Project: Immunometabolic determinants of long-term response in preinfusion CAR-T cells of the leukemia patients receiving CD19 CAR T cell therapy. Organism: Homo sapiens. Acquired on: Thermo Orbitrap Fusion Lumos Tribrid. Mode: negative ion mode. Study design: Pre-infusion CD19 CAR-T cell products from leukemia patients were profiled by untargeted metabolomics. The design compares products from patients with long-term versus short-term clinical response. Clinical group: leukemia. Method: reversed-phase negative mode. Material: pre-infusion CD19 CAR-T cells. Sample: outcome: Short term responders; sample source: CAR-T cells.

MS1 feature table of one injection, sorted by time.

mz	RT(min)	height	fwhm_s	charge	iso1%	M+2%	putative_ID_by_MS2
112.9858	11.85	7.8e6	13	1	2	-	C2F3O2-
202.0931	11.85	3.0e6	11	-	-	-
202.0994	11.85	1.5e6	5	-	-	-
202.0550	11.85	1.5e6	9	-	-	-
194.9894	11.85	8.7e5	11	-	-	-
180.9899	11.85	5.7e5	11	-	-	-
192.9901	11.85	5.2e5	12	-	-	-
202.1026	11.86	7.3e5	10	-	-	-
162.9828	11.86	5.1e5	11	-	-	-
201.6863	11.87	4.5e5	8	-	-	-
134.8949	11.88	1.2e6	11	-	-	-
808.3133	11.91	4.9e5	10	-	-	-
202.0580	11.92	9.4e5	6	-	-	-
129.9760	11.92	9.0e5	8	-	-	-
311.1691	11.92	6.5e5	6	-	-	-	C17H27O3S-
197.9642	11.92	4.7e5	7	-	-	-
297.1532	11.93	4.2e6	3	1	16	4	C16H25O3S-
593.4105	11.93	7.6e5	10	1	44	-
248.9606	11.95	1.1e6	5	-	-	-
384.9358	11.95	7.1e5	4	-	-	-
180.9734	11.95	4.4e5	5	-	-	-
316.9482	11.96	9.3e5	5	-	-	-
452.9233	11.96	5.7e5	4	-	-	-
520.9105	11.96	4.5e5	4	-	-	-
134.0474	11.97	6.3e5	20	-	-	-	Adenine, C5H5N5 [M-H]-
473.2828	12.00	4.7e5	2	-	-	-
248.9733	12.01	6.1e5	3	-	-	-
202.0578	12.01	4.4e5	8	-	-	-
116.9287	12.02	4.9e6	16	-	-	-
115.9209	12.02	2.4e6	13	-	-	-
100.9337	12.02	1.4e6	3	-	-	-
158.9788	12.04	1.7e6	3	1	12	13
192.9293	12.05	1.3e6	5	1	4	40
173.9264	12.05	1.2e6	5	-	-	-
322.8871	12.05	1.1e6	3	-	-	-
146.9236	12.05	1.0e6	5	1	4	39
129.9365	12.05	9.8e5	5	1	13	4
340.8598	12.05	6.8e5	4	-	-	-
288.9368	12.05	6.2e5	3	1	15	-
342.8553	12.05	5.1e5	4	1	9	27
174.9563	12.06	7.8e6	4	1	3	1
304.9143	12.06	1.2e6	3	1	5	36
146.9614	12.06	8.9e5	4	-	-	-
189.9319	12.06	5.9e5	6	-	-	-
231.9318	12.07	5.7e5	17	1	11	-
747.5668	12.08	6.9e5	5	1	45	12
160.8425	12.39	4.7e5	4	1	6	93
197.8091	12.40	4.6e6	5	1	2	47
195.8119	12.40	3.6e6	5	1	2	1
205.8392	12.40	1.3e6	6	1	2	94
243.8994	12.45	7.7e5	4	-	-	-
146.9661	12.45	5.2e5	12	-	-	-
134.0473	12.88	1.8e6	162	-	-	-	Adenine, C5H5N5 [M-H]-
145.9309	13.15	5.4e5	124	-	-	-
207.9306	13.16	8.8e5	123	-	-	-
235.9260	13.25	2.0e6	124	-	-	-
116.9286	13.41	1.1e6	124	-	-	-
215.8684	13.51	5.0e5	123	1	2	-
112.9857	14.82	5.2e5	124	-	-	-	C2F3O2-
190.9286	14.83	7.9e5	123	-	-	-
146.9387	14.89	5.2e5	123	-	-	-
